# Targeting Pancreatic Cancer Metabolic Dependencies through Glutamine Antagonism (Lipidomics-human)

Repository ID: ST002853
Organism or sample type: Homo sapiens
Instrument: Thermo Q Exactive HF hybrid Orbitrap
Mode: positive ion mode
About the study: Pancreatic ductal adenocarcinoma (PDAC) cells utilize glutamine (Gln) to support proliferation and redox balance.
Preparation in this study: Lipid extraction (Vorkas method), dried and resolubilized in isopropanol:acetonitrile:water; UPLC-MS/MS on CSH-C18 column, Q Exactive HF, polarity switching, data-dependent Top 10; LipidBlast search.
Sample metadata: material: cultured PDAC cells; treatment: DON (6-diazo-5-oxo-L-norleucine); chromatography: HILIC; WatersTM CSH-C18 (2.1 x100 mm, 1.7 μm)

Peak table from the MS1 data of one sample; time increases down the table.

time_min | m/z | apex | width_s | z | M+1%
7.82 | 139.090 | 1.5e5 | 10 | - | -
7.82 | 118.109 | 1.4e5 | 13 | - | -
7.82 | 92.095 | 1.2e5 | 13 | - | -
7.82 | 74.087 | 1.0e5 | 14 | - | -
7.82 | 92.126 | 7.6e4 | 19 | - | -
7.82 | 77.718 | 7.5e4 | 12 | - | -
7.82 | 129.105 | 5.9e4 | 5 | - | -
7.82 | 252.119 | 5.6e4 | 21 | - | -
7.82 | 349.187 | 4.0e4 | 12 | - | -
7.82 | 293.128 | 3.5e4 | 41 | - | -
7.82 | 82.052 | 3.4e4 | 15 | - | -
7.85 | 342.169 | 1.9e5 | 18 | - | -
7.85 | 121.492 | 1.8e5 | 15 | - | -
7.85 | 106.050 | 1.7e5 | 5 | - | -
7.85 | 77.752 | 1.6e5 | 7 | - | -
7.85 | 131.742 | 1.0e5 | 8 | 3 | 40
7.85 | 485.885 | 8.8e4 | 22 | - | -
7.85 | 121.471 | 7.5e4 | 4 | - | -
7.85 | 115.076 | 6.3e4 | 18 | - | -
7.85 | 301.143 | 5.9e4 | 15 | - | -
7.85 | 257.148 | 5.6e4 | 25 | - | -
7.85 | 85.908 | 5.2e4 | 12 | - | -
7.85 | 439.255 | 3.7e4 | 12 | - | -
7.85 | 183.083 | 3.4e4 | 14 | - | -
7.85 | 82.066 | 3.4e4 | 21 | - | -
7.85 | 278.065 | 2.7e4 | 41 | - | -
7.87 | 91.108 | 2.1e5 | 17 | - | -
7.87 | 121.447 | 1.8e5 | 9 | - | -
7.87 | 77.729 | 1.3e5 | 8 | - | -
7.87 | 140.068 | 1.1e5 | 13 | - | -
7.87 | 77.763 | 9.5e4 | 12 | - | -
7.87 | 77.707 | 4.9e4 | 23 | - | -
7.87 | 121.480 | 3.9e4 | 21 | - | -
7.87 | 257.150 | 3.1e4 | 12 | - | -
7.87 | 77.774 | 3.0e4 | 56 | - | -
7.87 | 85.908 | 2.9e4 | 21 | - | -
7.87 | 77.746 | 2.7e4 | 39 | - | -
7.87 | 121.498 | 2.5e4 | 8 | - | -
7.89 | 79.042 | 1.7e5 | 17 | - | -
7.89 | 88.092 | 1.2e5 | 18 | - | -
7.89 | 180.045 | 7.4e4 | 16 | - | -
7.89 | 205.082 | 6.6e4 | 13 | - | -
7.89 | 156.043 | 4.8e4 | 9 | - | -
7.89 | 131.770 | 4.7e4 | 16 | - | -
7.89 | 132.435 | 4.1e4 | 10 | - | -
7.89 | 97.065 | 4.0e4 | 18 | - | -
7.89 | 257.000 | 3.9e4 | 19 | - | -
7.89 | 115.123 | 3.0e4 | 47 | - | -
7.89 | 77.733 | 2.7e4 | 14 | - | -
7.91 | 252.102 | 1.6e5 | 46 | - | -
7.91 | 77.752 | 9.7e4 | 6 | - | -
7.91 | 121.426 | 8.8e4 | 23 | - | -
7.91 | 336.176 | 6.0e4 | 12 | - | -
7.91 | 159.076 | 5.7e4 | 16 | - | -
7.91 | 129.105 | 3.9e4 | 6 | - | -
7.91 | 121.404 | 3.7e4 | 17 | - | -
7.91 | 105.074 | 3.3e4 | 92 | - | -
7.93 | 127.073 | 2.2e5 | 20 | - | -
7.93 | 121.491 | 1.7e5 | 9 | - | -
7.93 | 70.066 | 1.7e5 | 13 | - | -
7.93 | 77.728 | 1.5e5 | 5 | - | -
7.93 | 248.149 | 1.3e5 | 16 | - | -
7.93 | 176.038 | 1.2e5 | 17 | - | -
7.93 | 227.064 | 1.1e5 | 15 | - | -
7.93 | 118.065 | 6.0e4 | 6 | - | -
7.93 | 131.743 | 5.2e4 | 9 | - | -
7.93 | 77.705 | 4.9e4 | 8 | - | -
7.93 | 121.484 | 2.7e4 | 18 | - | -
7.95 | 118.110 | 1.6e5 | 10 | - | -
7.95 | 212.150 | 1.3e5 | 26 | - | -
7.95 | 121.469 | 9.9e4 | 10 | - | -
7.95 | 262.128 | 8.8e4 | 18 | - | -
7.95 | 213.094 | 4.5e4 | 26 | - | -
7.95 | 468.162 | 4.4e4 | 24 | - | -
7.95 | 360.126 | 3.1e4 | 17 | - | -
7.95 | 182.024 | 2.8e4 | 16 | - | -
7.95 | 121.475 | 2.6e4 | 14 | - | -
7.98 | 133.059 | 1.8e5 | 10 | - | -
7.98 | 84.082 | 1.3e5 | 46 | - | -
7.98 | 77.718 | 6.8e4 | 9 | - | -
7.98 | 486.058 | 3.7e4 | 26 | - | -
7.98 | 135.035 | 3.4e4 | 17 | - | -
7.98 | 128.034 | 3.2e4 | 16 | - | -
7.98 | 96.045 | 2.6e4 | 64 | - | -
7.98 | 93.472 | 2.5e4 | 44 | - | -
7.98 | 193.134 | 2.4e4 | 27 | - | -
8.00 | 133.004 | 2.2e5 | 7 | - | -
8.00 | 280.139 | 1.3e5 | 18 | - | -
8.00 | 121.449 | 1.1e5 | 7 | - | -
8.00 | 83.061 | 8.7e4 | 71 | - | -
8.00 | 192.024 | 8.4e4 | 18 | - | -
8.00 | 121.514 | 7.4e4 | 22 | - | -
8.00 | 77.764 | 5.8e4 | 8 | - | -
8.00 | 89.073 | 5.7e4 | 12 | - | -
8.00 | 154.072 | 5.0e4 | 17 | - | -
8.00 | 384.143 | 4.8e4 | 11 | - | -
8.00 | 158.027 | 4.5e4 | 17 | - | -
8.00 | 186.149 | 4.5e4 | 13 | - | -
8.00 | 121.482 | 3.8e4 | 13 | - | -
8.00 | 278.612 | 3.4e4 | 24 | - | -
